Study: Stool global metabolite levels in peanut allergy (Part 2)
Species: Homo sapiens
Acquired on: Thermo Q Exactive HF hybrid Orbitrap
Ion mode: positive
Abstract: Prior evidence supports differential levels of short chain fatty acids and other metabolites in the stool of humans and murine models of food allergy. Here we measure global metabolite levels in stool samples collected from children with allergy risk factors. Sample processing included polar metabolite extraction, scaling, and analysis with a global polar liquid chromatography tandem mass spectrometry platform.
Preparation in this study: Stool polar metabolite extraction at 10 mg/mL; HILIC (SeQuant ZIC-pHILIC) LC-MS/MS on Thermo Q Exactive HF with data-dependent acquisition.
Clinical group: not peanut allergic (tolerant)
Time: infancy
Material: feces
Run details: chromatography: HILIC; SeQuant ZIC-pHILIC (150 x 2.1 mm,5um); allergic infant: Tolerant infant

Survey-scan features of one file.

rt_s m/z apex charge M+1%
8 97.0767 1.9e5 - -
9 69.0455 3.8e5 - -
9 131.1183 3.3e5 - -
9 224.1861 2.0e5 1 7
9 235.2462 1.5e5 1 14
9 195.1229 1.3e5 - -
9 193.1436 1.1e5 - -
11 171.1494 6.3e5 1 7
11 168.1234 1.8e5 - -
11 151.0969 1.6e5 - -
14 123.0558 1.7e5 - -
14 128.0711 1.3e5 - -
14 86.0607 1.1e5 - -
31 234.0777 1.2e5 - -
33 86.0971 2.6e5 - -
43 103.1235 1.9e5 - -
51 90.0556 2.0e5 - -
60 166.1441 2.6e5 - -
60 86.0971 2.2e5 - -
63 354.2859 1.0e5 - -
68 234.0776 1.9e5 1 5
81 338.3419 1.4e5 - -
84 86.0971 2.2e5 - -
116 86.0971 2.0e5 - -
119 152.1283 4.9e5 - -
126 171.1130 5.9e5 - -
126 146.9805 5.9e5 - -
128 86.0971 2.0e5 - -
130 338.3407 1.7e5 - -
136 112.0874 1.1e5 - -
139 180.1597 2.7e5 1 4
148 139.0181 5.2e5 - -
152 234.0776 3.2e5 1 4
164 413.3614 2.2e5 1 17
166 490.4275 4.9e5 1 25
166 408.2428 4.6e5 1 14
166 597.5477 3.9e5 1 34
166 385.3323 3.2e5 - -
166 402.3596 2.4e5 1 23
166 413.3644 2.3e5 1 16
166 399.3488 2.2e5 - -
166 399.3454 2.1e5 - -
166 416.3713 1.5e5 1 30
166 430.3916 1.4e5 - -
166 622.5409 1.1e5 - -
167 408.2400 5.0e5 1 13
167 490.4259 4.5e5 1 27
167 604.5296 2.8e5 1 49
167 402.3559 2.3e5 1 25
167 497.4551 1.7e5 1 33
167 430.3868 1.1e5 - -
169 338.3419 5.2e5 1 20
169 606.5499 2.2e5 - -
169 416.3752 1.7e5 1 27
169 101.0604 1.6e5 - -
169 366.3746 1.5e5 - -
169 538.5183 1.3e5 1 38
169 620.5284 1.1e5 1 50
171 316.2915 6.0e5 1 11
171 328.2853 5.5e5 1 16
171 300.2614 3.5e5 - -
171 606.5440 2.0e5 1 42
171 247.2420 1.7e5 - -
171 514.4809 1.3e5 - -
171 514.4863 1.3e5 - -
171 342.2628 1.2e5 - -
171 294.2505 1.2e5 - -
171 329.2692 1.1e5 - -
171 310.3108 1.1e5 - -
171 366.3714 1.0e5 - -
171 297.3705 1.0e5 - -
173 594.5454 4.0e5 1 35
173 284.2947 3.8e5 1 22
173 346.2943 2.9e5 1 31
173 393.2875 2.9e5 1 25
173 596.5642 2.8e5 1 37
173 339.2168 2.7e5 - -
173 307.2270 2.2e5 - -
173 517.2430 1.8e5 - -
173 585.2714 1.5e5 1 38
173 538.5215 1.5e5 1 35
173 312.2901 1.4e5 - -
173 263.2379 1.3e5 - -
173 312.2613 1.1e5 - -
173 308.2950 1.1e5 - -
173 321.2419 1.1e5 - -
173 420.3134 9.9e4 - -
175 328.2485 4.9e5 1 14
175 328.3215 4.3e5 1 20
175 596.5599 2.9e5 1 22
175 393.2842 2.6e5 1 32
175 341.2312 2.5e5 - -
175 281.2482 2.3e5 1 22
175 109.1017 2.2e5 - -
175 448.2709 2.0e5 - -
175 271.2270 1.7e5 - -
175 342.2654 1.7e5 - -
175 357.2258 1.7e5 - -
175 374.3246 1.6e5 - -
175 446.2552 1.6e5 - -
